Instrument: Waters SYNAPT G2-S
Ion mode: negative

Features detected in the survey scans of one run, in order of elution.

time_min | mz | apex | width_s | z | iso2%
3.27 | 323.854 | 2.9e2 | 16 | - | -
3.27 | 342.872 | 2.7e2 | 80 | - | -
3.27 | 508.838 | 2.3e2 | 22 | - | -
3.27 | 410.858 | 2.0e2 | 13 | - | -
3.27 | 461.804 | 1.9e2 | 13 | - | -
3.27 | 370.886 | 1.4e2 | 8 | - | -
3.28 | 722.825 | 4.4e2 | 7 | - | -
3.28 | 146.940 | 3.3e2 | 7 | - | -
3.28 | 320.924 | 2.4e2 | 21 | - | -
3.28 | 210.905 | 2.3e2 | 40 | - | -
3.28 | 514.854 | 2.1e2 | 8 | - | -
3.28 | 351.251 | 2.0e2 | 23 | - | -
3.28 | 452.863 | 1.8e2 | 7 | - | -
3.28 | 134.960 | 1.6e2 | 11 | - | -
3.28 | 604.868 | 1.4e2 | 11 | - | -
3.30 | 559.791 | 2.6e2 | 9 | - | -
3.30 | 118.966 | 2.6e2 | 55 | - | -
3.30 | 676.829 | 2.5e2 | 10 | - | -
3.30 | 512.877 | 2.3e2 | 21 | - | -
3.30 | 245.877 | 1.9e2 | 15 | - | -
3.30 | 680.780 | 1.8e2 | 7 | - | -
3.30 | 564.872 | 1.7e2 | 9 | - | -
3.33 | 562.896 | 3.0e2 | 50 | - | -
3.33 | 158.893 | 2.6e2 | 41 | - | -
3.33 | 612.809 | 2.3e2 | 10 | - | -
3.33 | 320.884 | 2.1e2 | 11 | - | -
3.33 | 186.939 | 1.9e2 | 7 | - | -
3.33 | 380.921 | 1.7e2 | 14 | - | -
3.35 | 512.851 | 5.7e2 | 55 | - | -
3.35 | 497.817 | 3.9e2 | 25 | - | -
3.35 | 232.916 | 3.3e2 | 24 | - | -
3.35 | 520.848 | 2.4e2 | 12 | - | -
3.35 | 816.779 | 2.3e2 | 13 | - | -
3.35 | 633.795 | 2.2e2 | 9 | - | -
3.35 | 261.889 | 2.2e2 | 9 | - | -
3.35 | 796.831 | 2.1e2 | 18 | - | -
3.35 | 256.237 | 2.0e2 | 16 | - | -
3.35 | 241.885 | 1.4e2 | 10 | - | -
3.36 | 244.880 | 2.7e2 | 8 | - | -
3.36 | 262.927 | 2.5e2 | 45 | - | -
3.36 | 458.885 | 2.2e2 | 11 | - | -
3.36 | 239.871 | 2.1e2 | 45 | - | -
3.36 | 468.895 | 2.1e2 | 11 | - | -
3.36 | 276.947 | 1.7e2 | 17 | - | -
3.38 | 176.930 | 3.7e2 | 8 | - | -
3.38 | 589.898 | 3.6e2 | 26 | - | -
3.38 | 291.883 | 2.5e2 | 17 | - | -
3.38 | 102.949 | 2.5e2 | 8 | - | -
3.38 | 550.809 | 2.3e2 | 11 | - | -
3.38 | 261.846 | 2.1e2 | 8 | - | -
3.38 | 520.865 | 2.1e2 | 14 | - | -
3.38 | 557.792 | 1.9e2 | 20 | - | -
3.38 | 760.780 | 1.9e2 | 4 | - | -
3.40 | 318.952 | 2.7e2 | 27 | - | -
3.40 | 230.956 | 2.3e2 | 13 | - | -
3.40 | 94.981 | 2.2e2 | 6 | - | -
3.40 | 644.853 | 2.1e2 | 9 | - | -
3.40 | 436.879 | 1.9e2 | 13 | - | -
3.40 | 502.910 | 1.7e2 | 9 | - | -
3.42 | 407.850 | 4.7e2 | 15 | - | -
3.42 | 542.819 | 3.1e2 | 15 | - | -
3.42 | 476.839 | 2.7e2 | 30 | - | -
3.42 | 236.870 | 2.7e2 | 11 | - | -
3.42 | 616.829 | 2.6e2 | 10 | - | -
3.42 | 806.777 | 2.3e2 | 5 | - | -
3.42 | 292.890 | 1.8e2 | 10 | - | -
3.42 | 436.853 | 1.5e2 | 8 | - | -
3.43 | 340.870 | 3.8e2 | 7 | - | -
3.43 | 365.887 | 2.7e2 | 20 | - | -
3.43 | 182.954 | 2.5e2 | 16 | - | -
3.43 | 796.755 | 2.1e2 | 16 | - | -
3.43 | 242.872 | 2.1e2 | 36 | - | -
3.45 | 475.836 | 3.6e2 | 33 | - | -
3.45 | 146.939 | 3.2e2 | 14 | - | -
3.45 | 385.873 | 3.1e2 | 51 | - | -
3.45 | 738.799 | 3.0e2 | 15 | - | -
3.45 | 421.814 | 2.8e2 | 18 | - | -
3.45 | 526.865 | 2.8e2 | 50 | - | -
3.45 | 311.934 | 2.7e2 | 11 | - | -
3.45 | 754.787 | 2.1e2 | 11 | - | -
3.45 | 611.808 | 1.8e2 | 16 | - | -
3.47 | 534.875 | 4.8e2 | 14 | - | -
3.47 | 596.845 | 3.9e2 | 26 | - | -
3.47 | 502.895 | 2.8e2 | 14 | - | -
3.47 | 760.814 | 2.2e2 | 38 | - | -
3.47 | 491.799 | 2.1e2 | 46 | - | -
3.47 | 244.915 | 1.9e2 | 9 | - | -
3.47 | 152.917 | 1.9e2 | 32 | - | -
3.47 | 665.762 | 1.8e2 | 16 | - | -
3.47 | 662.826 | 1.6e2 | 10 | - | -
3.48 | 330.914 | 5.0e2 | 17 | - | -
3.48 | 519.871 | 1.8e2 | 8 | - | -
3.48 | 468.855 | 1.8e2 | 17 | - | -
3.48 | 165.903 | 1.6e2 | 8 | - | -
3.48 | 647.761 | 1.6e2 | 12 | - | -
3.48 | 601.822 | 1.6e2 | 12 | - | -
3.48 | 692.822 | 1.3e2 | 7 | - | -
3.51 | 385.938 | 3.9e2 | 22 | - | -
3.51 | 376.880 | 3.0e2 | 16 | - | -
3.51 | 250.964 | 2.9e2 | 45 | - | -
3.51 | 245.895 | 2.7e2 | 23 | - | -
3.51 | 208.963 | 2.6e2 | 9 | - | -
3.51 | 650.769 | 2.5e2 | 12 | - | -
3.51 | 399.836 | 2.4e2 | 10 | - | -
3.51 | 261.889 | 2.4e2 | 45 | - | -
3.51 | 150.938 | 2.3e2 | 30 | - | -
3.51 | 422.813 | 2.3e2 | 7 | - | -
3.51 | 504.863 | 2.2e2 | 12 | - | -
3.51 | 556.880 | 1.8e2 | 18 | - | -
3.51 | 570.838 | 1.8e2 | 6 | - | -
3.51 | 369.864 | 1.7e2 | 10 | - | -
3.51 | 718.770 | 1.5e2 | 10 | - | -
3.53 | 244.885 | 6.2e2 | 11 | - | -
3.53 | 227.885 | 2.9e2 | 8 | - | -
3.53 | 858.798 | 1.6e2 | 5 | - | -
3.53 | 183.913 | 1.3e2 | 12 | - | -
3.55 | 171.012 | 4.1e2 | 8 | - | -
3.55 | 292.986 | 3.6e2 | 89 | - | -
3.55 | 254.927 | 3.4e2 | 62 | - | -
3.55 | 610.807 | 2.3e2 | 12 | - | -
3.55 | 447.839 | 2.2e2 | 17 | - | -
3.55 | 332.878 | 2.1e2 | 7 | - | -
3.55 | 852.728 | 1.8e2 | 10 | - | -
3.56 | 692.827 | 3.2e2 | 19 | - | -
3.56 | 822.789 | 3.0e2 | 17 | - | -
3.56 | 318.952 | 2.7e2 | 11 | - | -
3.56 | 447.909 | 2.4e2 | 11 | - | -
3.56 | 543.824 | 1.8e2 | 8 | - | -
3.56 | 776.782 | 1.5e2 | 9 | - | -
3.58 | 254.917 | 7.5e2 | 84 | - | -
3.58 | 602.861 | 4.3e2 | 66 | - | -
3.58 | 602.823 | 4.0e2 | 8 | - | -
3.58 | 329.872 | 3.8e2 | 37 | - | -
3.58 | 533.834 | 3.0e2 | 19 | - | -
3.58 | 194.939 | 2.3e2 | 11 | - | -
3.60 | 279.857 | 5.2e2 | 11 | - | -
3.60 | 372.900 | 4.5e2 | 4 | - | -
3.60 | 308.097 | 4.1e2 | 14 | - | -
3.60 | 308.892 | 3.4e2 | 28 | - | -
3.60 | 565.806 | 2.9e2 | 20 | - | -
3.60 | 390.890 | 2.3e2 | 6 | - | -
3.60 | 423.813 | 2.1e2 | 16 | - | -
3.60 | 400.830 | 2.0e2 | 11 | - | -
3.60 | 806.785 | 1.9e2 | 19 | - | -
3.60 | 181.976 | 1.8e2 | 8 | - | -
3.60 | 912.753 | 1.7e2 | 14 | - | -
3.62 | 430.838 | 5.1e2 | 15 | - | -
3.62 | 308.916 | 4.1e2 | 21 | - | -
3.62 | 494.912 | 3.7e2 | 12 | - | -
3.62 | 460.871 | 3.7e2 | 20 | - | -
3.62 | 680.796 | 3.1e2 | 32 | - | -
3.62 | 291.882 | 2.6e2 | 19 | - | -
3.62 | 576.830 | 2.0e2 | 21 | - | -
3.62 | 330.840 | 1.9e2 | 15 | - | -
3.62 | 478.845 | 1.4e2 | 10 | - | -
3.63 | 360.974 | 3.5e2 | 11 | - | -
3.63 | 716.812 | 2.8e2 | 28 | - | -
3.63 | 754.799 | 2.8e2 | 13 | - | -
3.63 | 732.816 | 2.3e2 | 29 | - | -
3.63 | 166.924 | 2.2e2 | 19 | - | -
3.65 | 271.874 | 6.2e2 | 10 | - | -
3.65 | 578.866 | 3.8e2 | 27 | - | -
3.65 | 344.877 | 2.8e2 | 21 | - | -
3.65 | 317.880 | 2.7e2 | 20 | - | -
3.65 | 556.857 | 2.6e2 | 10 | - | -
3.65 | 276.948 | 2.5e2 | 8 | - | -
3.65 | 462.877 | 2.0e2 | 11 | - | -
3.65 | 245.876 | 1.7e2 | 16 | - | -
3.67 | 397.859 | 4.6e2 | 31 | - | -
3.67 | 489.799 | 3.1e2 | 11 | - | -
3.67 | 488.891 | 3.1e2 | 12 | - | -
3.67 | 236.870 | 2.7e2 | 10 | - | -
3.67 | 362.849 | 2.0e2 | 16 | - | -
3.67 | 822.787 | 1.9e2 | 10 | - | -
3.67 | 559.784 | 1.7e2 | 17 | - | -
3.67 | 533.838 | 1.6e2 | 8 | - | -
3.67 | 746.791 | 1.6e2 | 13 | - | -
3.70 | 466.887 | 6.4e2 | 33 | - | -
3.70 | 507.807 | 3.4e2 | 8 | - | -
3.70 | 216.943 | 3.0e2 | 66 | - | -
3.70 | 458.874 | 2.9e2 | 10 | - | -
3.70 | 570.890 | 2.8e2 | 27 | - | -
3.70 | 324.862 | 2.6e2 | 69 | - | -
3.70 | 226.965 | 2.3e2 | 10 | - | -
3.70 | 311.932 | 2.1e2 | 17 | - | -
3.70 | 292.889 | 1.9e2 | 8 | - | -
3.71 | 678.794 | 2.7e2 | 17 | - | -
3.71 | 597.778 | 2.4e2 | 15 | - | -
3.71 | 89.025 | 2.3e2 | 53 | - | -
3.71 | 696.782 | 2.3e2 | 12 | - | -
3.71 | 484.879 | 2.1e2 | 8 | - | -
3.71 | 548.855 | 2.0e2 | 6 | - | -
3.71 | 349.852 | 1.8e2 | 24 | - | -
3.71 | 210.905 | 1.7e2 | 11 | - | -
3.71 | 354.896 | 1.7e2 | 8 | - | -
3.73 | 421.809 | 4.4e2 | 21 | - | -
3.73 | 498.823 | 4.3e2 | 47 | - | -
3.73 | 256.910 | 3.9e2 | 16 | - | -
3.73 | 417.844 | 3.9e2 | 33 | - | -
3.73 | 686.811 | 3.6e2 | 26 | - | -
3.73 | 164.896 | 2.4e2 | 13 | - | -
3.73 | 225.870 | 1.9e2 | 8 | - | -
3.75 | 254.915 | 6.0e2 | 15 | - | -
3.75 | 314.907 | 5.3e2 | 15 | - | -
3.75 | 390.894 | 2.9e2 | 15 | - | -
3.75 | 358.936 | 2.6e2 | 38 | - | -
3.75 | 332.879 | 2.1e2 | 10 | - | -
3.75 | 644.851 | 1.9e2 | 13 | - | -
3.75 | 439.820 | 1.9e2 | 24 | - | -
3.75 | 491.803 | 1.8e2 | 9 | - | -
3.75 | 239.870 | 1.7e2 | 9 | - | -
3.75 | 633.786 | 1.5e2 | 7 | - | -
3.76 | 660.853 | 4.0e2 | 12 | - | -
3.76 | 416.894 | 3.2e2 | 47 | - | -
3.76 | 770.775 | 2.6e2 | 15 | - | -
3.76 | 297.900 | 2.5e2 | 24 | - | -
3.76 | 722.819 | 2.4e2 | 13 | - | -
3.76 | 180.912 | 2.2e2 | 15 | - | -
3.76 | 608.803 | 2.0e2 | 14 | - | -
3.76 | 854.713 | 1.7e2 | 9 | - | -
3.76 | 94.981 | 1.5e2 | 14 | - | -
3.76 | 864.821 | 1.4e2 | 12 | - | -
3.78 | 322.904 | 5.9e2 | 8 | - | -
3.78 | 352.918 | 4.2e2 | 48 | - | -
3.78 | 230.955 | 2.4e2 | 31 | - | -
3.78 | 604.868 | 2.3e2 | 11 | - | -
3.78 | 341.864 | 2.1e2 | 10 | - | -
3.78 | 616.818 | 2.0e2 | 7 | - | -
3.78 | 262.929 | 2.0e2 | 11 | - | -
3.78 | 627.772 | 1.8e2 | 14 | - | -
3.78 | 558.792 | 1.8e2 | 10 | - | -
3.80 | 340.867 | 4.5e2 | 27 | - | -
3.80 | 576.863 | 3.5e2 | 7 | - | -
3.80 | 460.864 | 2.5e2 | 7 | - | -
3.80 | 268.867 | 2.2e2 | 17 | - | -
3.80 | 262.891 | 1.7e2 | 14 | - | -
3.82 | 510.879 | 4.3e2 | 24 | - | -
3.82 | 227.885 | 2.0e2 | 23 | - | -
3.82 | 612.800 | 1.9e2 | 9 | - | -
3.82 | 410.859 | 1.5e2 | 10 | - | -
3.83 | 722.831 | 4.3e2 | 19 | - | -
3.83 | 234.871 | 3.8e2 | 35 | - | -
3.83 | 482.853 | 2.5e2 | 35 | - | -
3.83 | 838.757 | 2.2e2 | 29 | - | -
3.83 | 396.890 | 2.2e2 | 18 | - | -
3.83 | 504.864 | 2.0e2 | 18 | - | -
3.83 | 196.905 | 1.9e2 | 9 | - | -
3.85 | 544.824 | 3.3e2 | 8 | - | -
3.85 | 176.960 | 3.0e2 | 12 | - | -
3.85 | 256.235 | 2.9e2 | 18 | - | -
3.85 | 184.950 | 2.6e2 | 24 | - | -
3.85 | 520.868 | 2.2e2 | 15 | - | -
3.85 | 132.928 | 1.9e2 | 8 | - | -
3.88 | 146.938 | 2.7e2 | 13 | - | -
3.88 | 254.928 | 2.5e2 | 15 | - | -
3.88 | 145.931 | 1.9e2 | 32 | - | -
3.88 | 380.922 | 1.8e2 | 20 | - | -
3.88 | 194.940 | 1.6e2 | 9 | - | -
3.88 | 322.892 | 1.5e2 | 8 | - | -
3.90 | 686.817 | 3.4e2 | 8 | - | -
3.90 | 240.926 | 3.0e2 | 13 | - | -
3.90 | 206.897 | 2.8e2 | 12 | - | -
3.90 | 162.955 | 2.6e2 | 27 | - | -
3.90 | 322.910 | 2.4e2 | 8 | - | -
3.90 | 684.809 | 2.0e2 | 7 | - | -
3.90 | 583.882 | 1.6e2 | 9 | - | -
3.90 | 491.799 | 1.6e2 | 12 | - | -
3.90 | 640.833 | 1.6e2 | 11 | - | -
3.91 | 650.865 | 5.9e2 | 40 | - | -
3.91 | 543.820 | 4.4e2 | 6 | - | -
3.91 | 465.847 | 2.8e2 | 25 | - | -
3.91 | 536.876 | 2.2e2 | 11 | - | -
3.91 | 358.939 | 2.2e2 | 7 | - | -
3.91 | 744.765 | 2.2e2 | 11 | - | -
3.91 | 646.854 | 1.8e2 | 16 | - | -
3.93 | 317.879 | 3.9e2 | 13 | - | -
3.93 | 322.862 | 3.3e2 | 16 | - | -
3.93 | 318.952 | 2.4e2 | 21 | - | -
3.93 | 512.874 | 2.2e2 | 6 | - | -
3.93 | 508.841 | 2.1e2 | 10 | - | -
3.93 | 610.807 | 1.8e2 | 13 | - | -
3.93 | 379.853 | 1.8e2 | 15 | - | -
3.95 | 502.901 | 4.7e2 | 19 | - | -
3.95 | 444.861 | 4.3e2 | 8 | - | -
3.95 | 670.814 | 3.7e2 | 14 | - | -
3.95 | 324.897 | 3.2e2 | 24 | - | -
3.95 | 692.826 | 1.8e2 | 10 | - | -
3.95 | 776.760 | 1.5e2 | 10 | - | -
3.96 | 728.845 | 4.5e2 | 43 | - | -
3.96 | 231.922 | 4.4e2 | 11 | - | -
3.96 | 468.895 | 3.1e2 | 15 | - | -
3.96 | 341.863 | 2.6e2 | 16 | - | -
3.96 | 515.894 | 2.3e2 | 19 | - | -
3.96 | 452.882 | 2.1e2 | 9 | - | -
3.96 | 354.924 | 2.1e2 | 10 | - | -
3.96 | 776.788 | 1.6e2 | 10 | - | -
3.98 | 214.912 | 3.0e2 | 43 | - | -
3.98 | 351.247 | 2.9e2 | 14 | - | -
3.98 | 213.022 | 2.9e2 | 7 | - | -
3.98 | 244.891 | 2.8e2 | 9 | - | -
3.98 | 738.790 | 2.6e2 | 16 | - | -
3.98 | 286.843 | 2.4e2 | 11 | - | -
3.98 | 261.846 | 2.1e2 | 25 | - | -
3.98 | 858.802 | 1.9e2 | 23 | - | -
3.98 | 694.765 | 1.8e2 | 9 | - | -
3.98 | 242.872 | 1.6e2 | 11 | - | -
3.98 | 344.932 | 1.4e2 | 9 | - | -
4.00 | 512.854 | 5.0e2 | 7 | - | -
4.00 | 544.828 | 2.9e2 | 13 | - | -
4.00 | 565.804 | 2.1e2 | 9 | - | -
4.00 | 252.936 | 1.5e2 | 8 | - | -
4.00 | 328.903 | 1.5e2 | 9 | - | -
4.02 | 392.884 | 5.2e2 | 39 | - | -
4.02 | 497.817 | 3.2e2 | 9 | - | -
4.02 | 248.900 | 2.0e2 | 12 | - | -
4.03 | 232.921 | 5.5e2 | 11 | - | -
4.03 | 559.790 | 2.2e2 | 8 | - | -
4.06 | 664.829 | 3.4e2 | 37 | - | -
4.06 | 157.014 | 3.1e2 | 12 | - | -
4.06 | 444.890 | 2.6e2 | 17 | - | -
4.06 | 796.831 | 1.9e2 | 37 | - | -
4.06 | 480.869 | 1.5e2 | 7 | - | -
4.08 | 258.915 | 3.6e2 | 13 | - | -
4.08 | 254.924 | 3.2e2 | 8 | - | -
4.08 | 396.890 | 3.1e2 | 10 | - | -
4.08 | 519.871 | 2.7e2 | 32 | - | -
4.08 | 806.783 | 2.4e2 | 26 | - | -
4.08 | 601.817 | 2.3e2 | 8 | - | -
4.08 | 447.908 | 2.1e2 | 11 | - | -
4.08 | 329.876 | 2.1e2 | 7 | - | -
4.08 | 536.839 | 2.1e2 | 7 | - | -
4.08 | 446.867 | 1.9e2 | 7 | - | -
4.08 | 716.812 | 1.7e2 | 6 | - | -
4.08 | 546.830 | 1.4e2 | 10 | - | -
4.10 | 618.831 | 3.6e2 | 12 | - | -
4.10 | 458.880 | 3.6e2 | 25 | - | -
4.10 | 792.856 | 3.2e2 | 41 | - | -
4.10 | 776.775 | 2.0e2 | 9 | - | -
4.10 | 148.958 | 1.3e2 | 7 | - | -
4.11 | 724.869 | 5.7e2 | 13 | - | -
4.11 | 376.905 | 4.3e2 | 44 | - | -
4.11 | 245.895 | 2.8e2 | 10 | - | -
4.11 | 564.874 | 2.4e2 | 8 | - | -
4.11 | 514.855 | 1.5e2 | 20 | - | -
4.11 | 748.776 | 1.3e2 | 6 | - | -
4.13 | 557.789 | 3.1e2 | 27 | - | -
4.13 | 342.869 | 2.7e2 | 15 | - | -
4.13 | 524.843 | 2.0e2 | 10 | - | -
4.13 | 634.785 | 1.8e2 | 13 | - | -
4.13 | 676.781 | 1.4e2 | 12 | - | -
4.15 | 398.864 | 6.9e2 | 12 | - | -
4.15 | 528.858 | 4.6e2 | 76 | - | -
4.15 | 308.097 | 4.3e2 | 13 | - | -
4.15 | 686.813 | 3.5e2 | 37 | - | -
4.15 | 562.895 | 3.0e2 | 32 | - | -
4.15 | 214.914 | 2.8e2 | 18 | - | -
4.15 | 570.894 | 2.7e2 | 7 | - | -
4.15 | 738.799 | 2.7e2 | 17 | - | -
4.15 | 680.797 | 2.3e2 | 19 | - | -
4.15 | 712.833 | 1.9e2 | 11 | - | -
4.15 | 160.976 | 1.4e2 | 15 | - | -
4.16 | 290.891 | 3.5e2 | 7 | - | -
4.16 | 678.791 | 3.5e2 | 8 | - | -
4.16 | 496.886 | 2.7e2 | 15 | - | -
4.16 | 618.788 | 2.1e2 | 11 | - | -
4.16 | 860.844 | 2.1e2 | 7 | - | -
4.16 | 838.753 | 1.9e2 | 15 | - | -
4.16 | 252.936 | 1.6e2 | 12 | - | -
4.18 | 507.808 | 4.0e2 | 25 | - | -
4.18 | 460.836 | 3.4e2 | 17 | - | -
4.18 | 426.915 | 2.5e2 | 7 | - | -
4.18 | 329.870 | 2.5e2 | 16 | - | -
4.18 | 530.864 | 2.2e2 | 7 | - | -
4.18 | 786.744 | 2.0e2 | 7 | - | -
4.18 | 254.905 | 1.9e2 | 8 | - | -
4.18 | 568.831 | 1.8e2 | 12 | - | -
4.20 | 385.873 | 3.0e2 | 6 | - | -
4.20 | 158.893 | 1.4e2 | 8 | - | -
4.20 | 132.868 | 1.3e2 | 9 | - | -
4.22 | 468.896 | 2.7e2 | 13 | - | -
4.22 | 644.847 | 2.3e2 | 21 | - | -
4.22 | 508.838 | 2.2e2 | 16 | - | -
4.22 | 316.887 | 2.1e2 | 9 | - | -
4.22 | 778.749 | 2.0e2 | 13 | - | -
4.22 | 440.851 | 2.0e2 | 9 | - | -
4.22 | 454.924 | 1.3e2 | 7 | - | -
4.24 | 650.864 | 6.7e2 | 33 | - | -
4.24 | 240.930 | 4.5e2 | 77 | - | -
4.24 | 718.852 | 3.5e2 | 21 | - | -
4.24 | 166.924 | 2.4e2 | 53 | - | -
4.24 | 344.875 | 2.4e2 | 8 | - | -
4.24 | 447.840 | 1.7e2 | 7 | - | -
4.26 | 250.964 | 3.0e2 | 10 | - | -
4.26 | 728.842 | 2.7e2 | 10 | - | -
4.26 | 392.849 | 2.4e2 | 9 | - | -
4.26 | 341.863 | 2.0e2 | 11 | - | -
4.26 | 646.853 | 1.9e2 | 16 | - | -
4.26 | 565.806 | 1.8e2 | 8 | - | -
4.28 | 430.833 | 3.8e2 | 10 | - | -
4.28 | 248.900 | 3.2e2 | 17 | - | -
